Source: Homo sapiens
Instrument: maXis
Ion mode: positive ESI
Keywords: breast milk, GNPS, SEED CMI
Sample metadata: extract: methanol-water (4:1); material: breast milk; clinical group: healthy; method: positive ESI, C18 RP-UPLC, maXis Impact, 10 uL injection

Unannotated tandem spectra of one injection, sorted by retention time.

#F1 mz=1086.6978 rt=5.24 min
Product m/z	Relative
624.3741	37
598.3019	25
511.2875	26
470.2423	19
453.2456	22
436.2543	41
399.2222	38
381.2098	39
354.1796	32
327.1666	36
323.1698	35
286.1413	39
268.1267	57
226.1187	100
211.1437	47
198.1249	25
197.1276	27
183.1479	54

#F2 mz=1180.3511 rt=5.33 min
Product m/z	Relative
1144.6398	20
911.4991	18
624.3757	21
598.3050	23
453.2411	21
436.2536	37
410.2374	35
367.2316	17
363.1684	22
354.1749	22
340.1651	19
226.1202	100
212.1466	24
211.1446	30
198.1273	25
183.1486	22
169.1327	30
136.0727	18

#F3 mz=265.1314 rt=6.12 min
Product m/z	Relative
265.1310	100
248.1292	10
247.1210	67
230.1148	6
229.1124	24
214.0395	2
212.1018	7
211.1031	14

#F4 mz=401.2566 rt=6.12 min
Product m/z	Relative
283.1420	16
266.1391	7
265.1331	100
249.1565	3
248.1247	5
247.1210	58
229.1110	24
211.0991	13

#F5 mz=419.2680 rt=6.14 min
Product m/z	Relative
283.1429	15
266.1367	6
265.1315	100
248.1246	3
247.1216	76
229.1108	17
211.0990	10

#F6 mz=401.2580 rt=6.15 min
Product m/z	Relative
309.1783	3
306.1596	3
266.1346	7
265.1314	100
249.1564	5
248.1171	6
247.1207	56
247.0842	5
245.1030	3
229.1117	20
211.0988	10

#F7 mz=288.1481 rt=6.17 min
Product m/z	Relative
266.1359	17
265.1312	100
247.1207	61
229.1117	8
215.0606	9
211.1009	24
210.9668	5
197.1165	5
195.1269	7
194.1673	6
178.0162	6
169.0895	6
149.0138	5
146.9975	6
140.0664	6
128.9606	6
113.0612	8
84.9668	6

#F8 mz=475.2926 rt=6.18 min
Product m/z	Relative
338.2793	4
337.2732	100
321.1607	15
306.2781	5
304.1524	3
303.1489	6
265.1288	3
247.1189	3
216.0655	3
175.1510	3
167.0277	11
163.1481	4
149.0095	5
147.1155	4
133.1011	3
95.0834	5
91.0548	4

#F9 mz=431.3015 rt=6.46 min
Product m/z	Relative
349.1902	72
332.1817	15
331.1809	64
313.1666	11
294.1915	24
293.1663	55
276.1549	15
275.1522	100
257.2109	12
257.1408	33
239.1298	38
223.0470	88
203.1119	66
183.1731	13
167.0216	47
149.0121	52
131.0021	26
112.0298	11

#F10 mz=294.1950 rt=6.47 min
Product m/z	Relative
277.1537	7
276.1549	18
275.1529	100
257.2111	11
257.1432	38
240.1331	7
239.1382	15
223.0519	9
203.0631	5
184.9965	6
167.0218	61
149.0118	45
131.0013	35
112.0275	7
100.9948	8
98.9759	8
95.0866	13
92.0563	6

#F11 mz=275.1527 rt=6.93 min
Product m/z	Relative
275.1528	100
258.1499	5
257.1440	20
242.1649	1
241.1615	2
241.1420	2
240.1364	8
239.1305	25
225.1271	2
215.1021	2
197.1368	2
193.0416	1
185.0253	1
165.0406	1
165.0037	3
146.9965	2
107.9800	2
106.0881	2

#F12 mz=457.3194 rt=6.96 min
Product m/z	Relative
311.1750	4
294.1660	5
293.1634	34
277.1815	4
276.1565	13
275.1531	100
257.1429	21
239.1320	15

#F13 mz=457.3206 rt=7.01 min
Product m/z	Relative
311.1710	6
298.1659	5
294.1672	6
293.1631	48
277.1842	6
276.1570	13
275.1529	100
258.1473	5
257.1432	25
239.1294	9

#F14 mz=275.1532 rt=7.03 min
Product m/z	Relative
275.1529	100
269.1535	2
260.0560	2
258.1426	7
257.2394	2
257.1398	18
239.1316	16
221.1167	2
198.8637	2
193.0821	2
179.0681	2
174.1030	2
165.0382	2
163.0217	2
146.9942	2
139.0278	2
137.0304	3
119.0837	4

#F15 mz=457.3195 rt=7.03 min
Product m/z	Relative
311.1733	10
293.1650	29
277.1890	4
276.1540	8
275.1525	100
257.1422	21
239.1307	13

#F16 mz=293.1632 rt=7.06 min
Product m/z	Relative
293.1648	31
277.1841	3
276.1544	8
275.1512	100
260.1195	4
258.9625	3
257.1434	27
240.1528	6
239.1318	21
233.1055	3

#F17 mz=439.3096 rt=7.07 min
Product m/z	Relative
437.1889	6
401.7988	4
381.1771	3
341.7011	5
314.9470	4
311.1775	9
294.1699	8
293.1682	18
277.1528	3
276.1563	17
275.1530	100
269.0379	4
257.1436	23
240.1351	4
239.1331	14
219.1920	3
130.0872	4
80.9465	3

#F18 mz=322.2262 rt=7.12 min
Product m/z	Relative
304.1886	18
303.1835	100
285.1725	29
275.1483	5
268.1639	4
267.1624	33
247.2305	5
223.0477	46
211.2030	5
185.0347	5
167.0231	37
149.0120	34
131.0011	29
121.0358	7
113.0225	4
112.9901	6
112.0271	10
103.0233	6

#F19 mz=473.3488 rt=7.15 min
Product m/z	Relative
377.2224	26
360.2127	18
359.2108	58
322.2260	73
304.1866	20
303.1836	73
285.1734	37
267.1624	61
223.0485	100
217.1271	45
211.2084	10
185.0310	15
167.0208	40
149.0139	31
131.0035	15
112.0279	65
109.1001	12
95.0862	11

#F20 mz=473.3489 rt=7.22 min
Product m/z	Relative
377.2204	40
359.2091	46
322.7298	11
322.2261	47
321.1951	11
303.1854	100
286.1768	11
285.2441	10
285.1718	25
267.1606	16
224.0514	9
223.0487	84
217.1263	51
211.2069	10
167.0217	32
149.0121	26
131.0016	29
112.0280	21

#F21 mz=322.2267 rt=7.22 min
Product m/z	Relative
308.1805	5
304.1888	20
303.1832	100
301.1666	6
285.2423	19
285.1746	31
281.1174	5
267.1659	36
229.2139	5
224.0515	5
223.0507	12
211.2039	6
167.0223	55
149.0128	13
131.0014	29
112.0236	7
96.0910	5
95.0892	10

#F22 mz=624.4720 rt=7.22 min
Product m/z	Relative
622.0281	75
540.0057	9
477.9908	4
377.2208	7
359.2104	10
326.2372	8
325.2347	100
323.2296	4
322.7286	20
322.2261	43
303.1831	5
226.1314	3
223.0483	7
217.1270	19
112.0273	3

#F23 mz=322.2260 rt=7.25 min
Product m/z	Relative
304.1879	17
303.1862	100
285.1752	30
267.1656	18
223.0480	16
211.2068	6
185.0278	5
167.0213	30
161.0085	5
149.0106	19
146.9947	5
134.9964	5
131.0013	23
119.0040	8
116.9830	5
109.1000	10
103.0221	6
95.0870	9

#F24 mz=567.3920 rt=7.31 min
Product m/z	Relative
567.3883	32
359.2076	10
342.2196	11
341.1944	11
329.2045	23
322.2045	10
321.1935	20
319.1806	9
311.1893	11
307.1682	11
304.1841	18
303.1858	100
302.1731	10
301.1647	55
285.1726	48
283.1584	31
267.1636	12
265.1403	9

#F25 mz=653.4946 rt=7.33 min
Product m/z	Relative
622.0226	4
353.2595	3
352.2524	21
351.2500	78
349.2348	5
329.1988	5
326.2369	26
325.2348	100
311.1908	5

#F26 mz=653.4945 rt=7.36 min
Product m/z	Relative
622.0241	4
353.2688	4
352.2519	27
351.2498	84
348.2475	5
335.7320	4
335.2309	4
333.1711	5
327.2441	8
326.2384	32
325.2342	100
316.1630	5
315.1628	11
303.1789	5
284.1091	4
217.1272	8

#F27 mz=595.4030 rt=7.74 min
Product m/z	Relative
337.1939	3
336.1935	23
335.1895	100
318.1833	16
317.1780	87

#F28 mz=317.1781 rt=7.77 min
Product m/z	Relative
317.1765	100
297.1428	20
288.1749	11
279.1254	17
272.1745	10
251.0998	11
242.8680	18
231.0799	12
230.1235	10
205.0568	9
203.0296	10
182.0583	11
174.0477	15
165.0056	17
151.1462	10
147.0068	10
105.0690	18
105.0414	11

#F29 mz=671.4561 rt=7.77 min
Product m/z	Relative
668.4186	5
393.2466	6
393.2230	5
377.2561	4
365.2648	3
355.2258	6
354.2057	3
353.1978	7
352.2261	3
338.2089	12
337.2013	58
336.1918	19
335.1894	81
320.2110	4
318.1795	17
317.1792	100
316.9985	4
167.0184	4

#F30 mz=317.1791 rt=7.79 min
Product m/z	Relative
317.1778	100
279.1259	18
266.0785	12
245.1077	16
239.0585	11
228.0623	11
221.0672	10
219.0513	19
197.0181	11
185.0442	15
165.0042	34
147.0027	16
110.9748	15
109.1085	23
107.0750	12
97.9674	15
97.0981	11
77.0394	14

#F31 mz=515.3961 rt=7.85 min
Product m/z	Relative
405.2530	11
388.2450	7
387.2401	19
351.2600	7
350.7575	14
350.2598	48
349.2261	8
332.2165	7
331.2152	43
313.2706	12
313.2047	13
295.1887	7
231.1408	60
223.0486	100
167.0226	19
149.0123	8
130.9999	15
112.0279	47

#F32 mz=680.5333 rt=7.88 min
Product m/z	Relative
354.2691	7
353.2655	100
350.7597	7
350.2567	17
231.1425	15
223.0489	4

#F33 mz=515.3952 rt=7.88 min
Product m/z	Relative
405.2495	21
387.2411	41
350.7618	30
350.2575	50
349.2227	20
332.2108	14
331.2154	66
313.2029	33
295.1931	21
239.2331	15
231.1447	37
223.0474	100
167.0191	22
149.0585	9
149.0113	13
131.0041	13
121.0385	14
112.0294	44

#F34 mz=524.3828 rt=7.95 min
Product m/z	Relative
479.2473	21
461.2439	22
423.2264	26
407.2121	44
405.2115	100
404.2119	21
403.2154	27
402.2178	19
387.2060	18
347.1869	24
313.2750	58
241.0222	24
240.2419	17
239.2343	32
209.0003	22
177.0089	24
173.0159	18
166.9839	21

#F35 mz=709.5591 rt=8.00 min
Product m/z	Relative
380.2848	22
379.2818	95
363.7652	3
363.2633	5
355.2702	3
354.2692	16
353.2661	100

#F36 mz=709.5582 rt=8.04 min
Product m/z	Relative
380.2863	16
379.2814	82
354.2702	23
353.2661	100

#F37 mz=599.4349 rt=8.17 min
Product m/z	Relative
355.2167	18
338.2068	21
337.2050	100
320.1986	8
319.1953	28

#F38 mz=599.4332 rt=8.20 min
Product m/z	Relative
356.2184	3
355.2142	16
338.2077	25
337.2052	100
320.1968	7
319.1943	24

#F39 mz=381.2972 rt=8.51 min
Product m/z	Relative
381.2991	23
215.0188	15
203.0203	31
199.0272	22
190.9987	27
189.0048	100
185.0098	56
176.9846	18
174.9891	56
171.0314	17
170.9917	23
157.0149	20
156.9771	15
153.0203	19
149.0089	15
142.9988	20
140.9844	20
131.0015	36

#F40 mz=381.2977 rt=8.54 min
Product m/z	Relative
213.0438	26
203.0204	51
199.0253	57
195.0686	34
191.0014	26
189.0048	96
187.0057	29
185.0110	100
176.9841	35
174.9897	87
172.9901	22
170.9946	42
167.0344	37
157.0139	28
153.0189	38
149.0114	22
140.9831	37
130.9994	36

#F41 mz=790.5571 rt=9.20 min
Product m/z	Relative
788.6129	6
606.5472	8
605.5522	12
604.5379	24
603.5319	38
185.0786	8
184.0734	100

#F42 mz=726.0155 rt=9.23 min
Product m/z	Relative
724.4340	27
679.4618	24
621.4100	32
563.3725	29
505.3268	37
447.2915	44
446.2644	24
390.2511	27
389.2413	38
365.1027	37
339.2907	30
337.2775	100
337.1088	42
331.2045	27
233.1682	27
175.1290	39
157.1053	25
117.0937	63

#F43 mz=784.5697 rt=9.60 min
Product m/z	Relative
737.4903	6
680.4528	5
621.4227	7
603.5331	13
563.3684	7
561.3696	5
506.3448	7
505.3391	16
447.2947	12
389.2457	9
331.2087	4
309.2224	4
291.2138	5
185.0834	5
184.0733	100
175.1322	7
124.9961	6
117.0891	6

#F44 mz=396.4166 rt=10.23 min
Product m/z	Relative
396.4195	100
394.3414	13
394.2063	3
310.3035	4
229.2381	7
228.2286	4
200.1984	9
143.0069	3
121.0657	5
102.0948	5

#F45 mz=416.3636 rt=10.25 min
Product m/z	Relative
416.3655	23
205.1209	4
192.1100	6
191.1060	20
177.0905	8
152.0804	11
151.0748	100
150.0671	16
123.0783	4

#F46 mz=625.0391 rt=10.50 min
Product m/z	Relative
623.0315	37
622.0291	100
558.0153	5
541.0104	4
540.0042	13
477.9876	7
475.9898	4
393.9707	5
